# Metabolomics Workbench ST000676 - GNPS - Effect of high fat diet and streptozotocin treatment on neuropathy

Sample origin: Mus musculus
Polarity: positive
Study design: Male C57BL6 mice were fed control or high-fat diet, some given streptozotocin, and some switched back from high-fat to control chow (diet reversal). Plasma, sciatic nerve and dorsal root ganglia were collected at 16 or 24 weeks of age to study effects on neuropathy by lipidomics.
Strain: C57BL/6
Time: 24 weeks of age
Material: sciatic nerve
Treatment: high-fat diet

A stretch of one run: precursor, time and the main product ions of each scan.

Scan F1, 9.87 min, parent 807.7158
**S [>33%]** 807.7167
**W [<8%]** 59.0632, 184.0745, 508.4489, 536.4717, 547.4714, 576.5005, 578.5164, 606.5444, 797.6777

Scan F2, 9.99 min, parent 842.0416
**S [>33%]** 184.0734
**M [8-33%]** 423.4351, 543.4309, 545.4625, 575.5237, 823.7118
**W [<8%]** 569.4686, 823.8017, 824.7094, 839.0528

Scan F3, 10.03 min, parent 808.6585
**S [>33%]** 628.5993, 808.6548
**M [8-33%]** 264.2664, 510.4640, 511.4659, 534.4547, 537.4800, 549.4798, 562.4942, 563.4985

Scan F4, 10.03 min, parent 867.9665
**S [>33%]** 523.4716, 595.4737
**M [8-33%]** 184.0727, 311.2368, 623.5063, 808.5875, 808.6191, 850.7645, 851.6890
**W [<8%]** 575.5076

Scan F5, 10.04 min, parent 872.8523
**S [>33%]** 573.4849, 574.4913, 575.4956, 576.5075, 577.5107, 598.4927, 599.4985, 600.5077, 601.5112, 855.7365

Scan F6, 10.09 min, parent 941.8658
**S [>33%]** 88.1124
**M [8-33%]** 89.1158
**W [<8%]** 924.8185

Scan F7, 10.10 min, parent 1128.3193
**S [>33%]** 1128.3149
**M [8-33%]** 355.0687, 429.0883, 1109.9493
**W [<8%]** 221.0832, 281.0481, 295.1029, 503.1013, 1110.9330, 1110.9606

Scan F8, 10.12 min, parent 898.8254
**S [>33%]** 598.4920, 599.5001, 600.5078, 601.5146, 602.5233, 603.5261, 881.7533
**M [8-33%]** 576.5080, 597.4892, 863.7449

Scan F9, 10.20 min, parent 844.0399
**S [>33%]** 184.0740
**M [8-33%]** 547.4745, 659.6020, 827.7179
**W [<8%]** 573.5052, 577.5125, 601.5240, 659.6226, 825.7308, 841.9720

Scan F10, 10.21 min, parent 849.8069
**S [>33%]** 549.4823, 550.4882, 551.4958, 552.4980, 574.4914, 575.4962, 576.5016, 577.5109, 578.5139
**M [8-33%]** 832.7354

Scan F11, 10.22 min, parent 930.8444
**S [>33%]** 930.8390
**M [8-33%]** 102.1289, 872.7127
**W [<8%]** 74.0983, 88.1135, 184.0729, 633.4884, 648.4924, 648.6276, 912.8779

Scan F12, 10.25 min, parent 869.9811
**S [>33%]** 184.0731, 573.4937
**M [8-33%]** 575.4992, 597.4821, 599.5068, 601.5007, 684.6044, 852.7385, 853.7144
**W [<8%]** 587.4914

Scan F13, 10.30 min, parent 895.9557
**S [>33%]** 551.5029, 623.5004
**M [8-33%]** 88.1128, 184.0724, 599.4968, 712.6343, 836.6175, 879.7372, 892.8383
**W [<8%]** 893.9039

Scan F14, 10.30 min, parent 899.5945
**S [>33%]** 599.5022, 600.5056, 601.5176, 602.5206, 603.5352, 604.5363, 882.7622
**M [8-33%]** 576.5078, 626.5237, 864.7540

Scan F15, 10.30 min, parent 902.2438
**S [>33%]** 601.5153, 602.5210, 603.5283, 604.5342, 884.7737
**M [8-33%]** 597.8641, 600.5056, 605.5419, 606.5441
**W [<8%]** 885.7689

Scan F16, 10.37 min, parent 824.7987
**S [>33%]** 550.4911, 551.4954, 553.5092, 579.5258
**M [8-33%]** 523.4700, 524.4761, 525.4786, 549.4882, 552.5056, 578.5210

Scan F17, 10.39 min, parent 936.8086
**S [>33%]** 936.8061
**M [8-33%]** 591.5347, 854.7289
**W [<8%]** 311.2389, 589.5187, 623.4990, 637.5304, 649.5152, 919.7568, 919.8092

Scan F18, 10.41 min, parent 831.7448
**S [>33%]** 551.5044, 575.5015, 831.7352
**M [8-33%]** 549.4800, 577.5130, 690.6478
**W [<8%]** 549.5032, 603.5443, 689.6155, 813.7187

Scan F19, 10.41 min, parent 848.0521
**S [>33%]** 551.5032, 575.5037
**M [8-33%]** 549.4865, 577.5190

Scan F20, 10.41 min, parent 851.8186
**S [>33%]** 552.5019, 553.5084, 576.5054, 577.5104, 578.5135
**M [8-33%]** 551.4943, 554.5117, 575.5017, 579.5269, 580.5264

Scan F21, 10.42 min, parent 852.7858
**S [>33%]** 852.7802
**M [8-33%]** 577.5120, 578.5112, 579.5153
**W [<8%]** 552.5018, 553.5072, 554.5085, 555.5168, 576.5010, 581.5353

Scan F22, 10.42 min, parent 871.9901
**S [>33%]** 184.0709
**M [8-33%]** 185.0767, 574.4801, 575.5022, 599.5028
**W [<8%]** 573.4900, 600.4921, 601.5257, 686.6196, 854.7532

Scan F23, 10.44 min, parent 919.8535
**S [>33%]** 613.8898, 614.8935, 615.8932, 919.8456
**W [<8%]** 88.1120

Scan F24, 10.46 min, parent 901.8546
**S [>33%]** 601.5168, 602.5208, 603.5330, 604.5358, 884.7776
**M [8-33%]** 263.2368, 339.2896, 600.5076, 866.7698, 898.9300

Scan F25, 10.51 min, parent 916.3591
**S [>33%]** 602.5210, 611.8793, 612.8854, 613.8904, 616.5384
**M [8-33%]** 601.5206, 603.5255, 615.5358, 617.5455, 618.5531

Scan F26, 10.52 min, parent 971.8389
**S [>33%]** 88.1129
**M [8-33%]** 89.1157

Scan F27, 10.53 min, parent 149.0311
**S [>33%]** 65.0405, 93.0339, 121.0282

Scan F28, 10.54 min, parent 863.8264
**S [>33%]** 564.5082, 566.5225, 575.5025, 576.5073, 578.5226, 589.5195, 590.5228
**M [8-33%]** 563.5041, 565.5191, 577.5201

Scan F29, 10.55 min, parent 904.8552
**S [>33%]** 603.5328, 604.5369, 605.5397
**M [8-33%]** 887.7974
**W [<8%]** 602.5219, 606.5505, 607.5551

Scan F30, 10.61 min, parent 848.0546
**S [>33%]** 184.0717, 548.4731, 549.4833, 550.5069, 574.4778, 574.5016, 575.5034, 576.5112, 662.6340, 760.5941

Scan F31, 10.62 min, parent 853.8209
**S [>33%]** 553.5079, 578.5217, 579.5250, 580.5287
**M [8-33%]** 551.5021, 552.5040, 554.5117, 577.5197

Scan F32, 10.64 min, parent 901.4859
**S [>33%]** 601.5189, 602.5223, 603.5344, 604.5400
**M [8-33%]** 184.0736, 884.7788
**W [<8%]** 579.5361, 580.5306, 600.5088, 605.5499

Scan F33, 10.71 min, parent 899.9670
**S [>33%]** 599.5028, 600.5055, 601.5192, 602.5231, 882.7629
**M [8-33%]** 184.0732, 603.5345, 604.5385
**W [<8%]** 578.5226, 864.7496

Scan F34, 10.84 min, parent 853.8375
**S [>33%]** 552.5068, 579.5349, 580.5380
**M [8-33%]** 551.5029

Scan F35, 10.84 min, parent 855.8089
**S [>33%]** 855.8066
**M [8-33%]** 552.5065, 553.5121, 554.5107, 580.5346, 581.5458, 582.5441
**W [<8%]** 579.5191, 579.5418, 580.5698

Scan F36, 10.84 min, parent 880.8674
**S [>33%]** 577.5182, 578.5213, 579.5255, 580.5366, 581.5397, 606.5529, 607.5563
**M [8-33%]** 605.5497
**W [<8%]** 863.7949

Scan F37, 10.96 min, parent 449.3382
**S [>33%]** 59.0620, 449.3409

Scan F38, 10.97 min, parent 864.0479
**S [>33%]** 563.5383, 564.5425, 590.5578
**M [8-33%]** 578.5206, 589.5549, 604.5377, 846.7986
**W [<8%]** 566.5562, 577.5168, 603.5317

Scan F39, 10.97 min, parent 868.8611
**S [>33%]** 580.5382, 581.5411
**M [8-33%]** 579.5330

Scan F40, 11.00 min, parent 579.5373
**S [>33%]** 301.1411, 579.5344

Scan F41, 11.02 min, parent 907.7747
**S [>33%]** 605.5505, 606.5544, 607.5669, 608.5688
**M [8-33%]** 577.5199, 578.5244, 579.5353, 580.5395, 633.5824, 634.5875

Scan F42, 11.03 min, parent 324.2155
**S [>33%]** 149.0226, 205.0838, 279.1623, 324.2194
**W [<8%]** 88.1182, 223.1154, 306.2385, 307.1320, 307.2508

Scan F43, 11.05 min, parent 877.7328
**S [>33%]** 577.5205, 578.5230, 604.5392
**M [8-33%]** 576.5057, 603.5354
**W [<8%]** 575.5048, 580.5388, 860.7787

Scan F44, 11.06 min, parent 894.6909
**S [>33%]** 894.6963
**M [8-33%]** 607.5622
**W [<8%]** 184.0734, 549.5586, 579.5359, 593.5519, 621.5808, 689.6376, 711.6246, 835.6234

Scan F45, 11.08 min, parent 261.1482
**S [>33%]** 98.9719, 160.0287
**M [8-33%]** 162.1506
**W [<8%]** 140.0003

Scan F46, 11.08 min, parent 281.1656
**S [>33%]** 149.0229, 150.0253, 151.0282
**M [8-33%]** 207.0897, 281.1664
**W [<8%]** 205.0817, 206.0880

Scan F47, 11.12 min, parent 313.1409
**S [>33%]** 91.0539, 149.0234
**M [8-33%]** 205.0837, 296.1899
**W [<8%]** 88.1159, 277.2136, 295.1973, 296.2105

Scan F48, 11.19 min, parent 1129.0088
**S [>33%]** 1129.0148
**M [8-33%]** 575.5014, 829.7322, 855.7405
**W [<8%]** 573.4853, 577.5158, 599.5078, 601.5200, 603.5376, 831.7390

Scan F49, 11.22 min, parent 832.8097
**S [>33%]** 535.5448, 559.5430, 832.8109
**W [<8%]** 533.5243, 561.5449, 561.5681, 589.5911, 647.5960, 691.6555, 717.6776

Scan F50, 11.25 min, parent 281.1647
**S [>33%]** 149.0221, 150.0253, 151.0270
**M [8-33%]** 207.0894, 281.1638
**W [<8%]** 122.0305, 205.0857, 206.0875

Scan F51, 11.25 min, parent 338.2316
**S [>33%]** 59.0631
**M [8-33%]** 60.0627, 60.0830, 93.0696, 149.0203, 279.0907, 303.2980, 321.2894
**W [<8%]** 237.2274, 279.1605

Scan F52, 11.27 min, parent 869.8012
**S [>33%]** 184.0723, 207.9961, 580.5422, 581.5417, 582.5410, 598.4699, 601.5241, 684.6019, 686.6129, 811.5834

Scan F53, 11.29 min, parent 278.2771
**S [>33%]** 149.0223
**M [8-33%]** 158.0114, 205.0862
**W [<8%]** 98.9758

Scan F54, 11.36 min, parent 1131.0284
**S [>33%]** 1131.0314
**M [8-33%]** 575.5034, 577.5201, 831.7429, 857.7621
**W [<8%]** 551.5006, 601.5215, 603.5350, 829.7284, 1114.0096

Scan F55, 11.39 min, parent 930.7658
**S [>33%]** 603.5329, 631.5629, 872.7080
**M [8-33%]** 629.5444, 913.8080
**W [<8%]** 184.0727, 601.5170, 605.5514, 633.6057

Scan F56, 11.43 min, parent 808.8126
**S [>33%]** 535.5433, 808.8158
**M [8-33%]** 790.6624
**W [<8%]** 417.3406, 563.5826

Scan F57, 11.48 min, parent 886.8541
**S [>33%]** 589.5908, 886.8499
**M [8-33%]** 184.0729, 587.5755, 869.8295
**W [<8%]** 587.5098, 589.5195, 601.5208, 615.6100, 869.7413

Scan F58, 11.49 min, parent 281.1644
**S [>33%]** 149.0225, 150.0262, 151.0279
**M [8-33%]** 207.0917, 281.1641
**W [<8%]** 206.0896

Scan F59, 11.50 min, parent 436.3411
**S [>33%]** 149.0232, 377.1280, 391.2832, 436.3461
**M [8-33%]** 167.0356, 235.0562, 261.0400, 279.1480, 378.1265, 391.3069

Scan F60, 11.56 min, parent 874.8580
**S [>33%]** 575.5043, 577.5190, 601.5200, 689.6451
**M [8-33%]** 575.5757, 603.5325, 603.6075, 857.7597
**W [<8%]** 184.0725, 533.5278

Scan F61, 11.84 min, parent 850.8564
**S [>33%]** 551.5023, 577.5186
**W [<8%]** 576.5079

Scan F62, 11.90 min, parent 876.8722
**S [>33%]** 577.5194, 603.5356
**M [8-33%]** 575.5021, 579.5283, 605.6244
**W [<8%]** 576.5081, 602.5228, 691.6522, 859.7742

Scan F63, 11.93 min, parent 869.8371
**S [>33%]** 869.8266
**W [<8%]** 184.0714, 207.9961, 662.6075, 684.5943, 784.5707, 810.5962, 811.6024

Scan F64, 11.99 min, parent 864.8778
**S [>33%]** 591.6055, 864.8716
**M [8-33%]** 535.5435, 577.5901, 605.6227, 782.5687
**W [<8%]** 521.5277, 549.5607, 563.5753, 591.5328

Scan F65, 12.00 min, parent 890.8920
**S [>33%]** 890.8895
**M [8-33%]** 561.5601, 591.6079, 617.6240, 619.6389
**W [<8%]** 533.5309, 535.5469, 547.5446, 591.5356, 605.6210

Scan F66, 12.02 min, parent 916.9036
**S [>33%]** 916.9059
**M [8-33%]** 561.5606, 617.6238, 645.6568
**W [<8%]** 533.5301, 559.5428, 589.5944, 617.5427, 631.6398, 899.8765

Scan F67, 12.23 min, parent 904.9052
**S [>33%]** 603.5344, 604.5374, 605.5474
**M [8-33%]** 633.6554
**W [<8%]** 561.5587, 575.5793, 605.6238, 607.5627, 631.5643, 887.8063

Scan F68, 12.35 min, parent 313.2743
**S [>33%]** 91.0538, 149.0223
**M [8-33%]** 205.0846, 269.0349, 313.2707
**W [<8%]** 105.0283, 239.0700, 296.1955

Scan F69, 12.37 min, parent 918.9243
**S [>33%]** 918.9224
**M [8-33%]** 561.5604, 575.5753, 589.5914, 619.6399, 647.6702, 831.5877
**W [<8%]** 563.5760, 645.6548, 901.9009

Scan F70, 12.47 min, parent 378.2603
**S [>33%]** 100.1119, 378.2652
**M [8-33%]** 343.2284
**W [<8%]** 83.0863, 149.0210, 256.9626, 257.9698, 295.1789, 297.0048, 361.2402

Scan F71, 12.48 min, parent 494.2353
**S [>33%]** 406.4047, 476.2289, 477.4774, 494.2418
**M [8-33%]** 102.1274, 103.1302, 423.4279
**W [<8%]** 277.2123, 293.1922, 325.2231
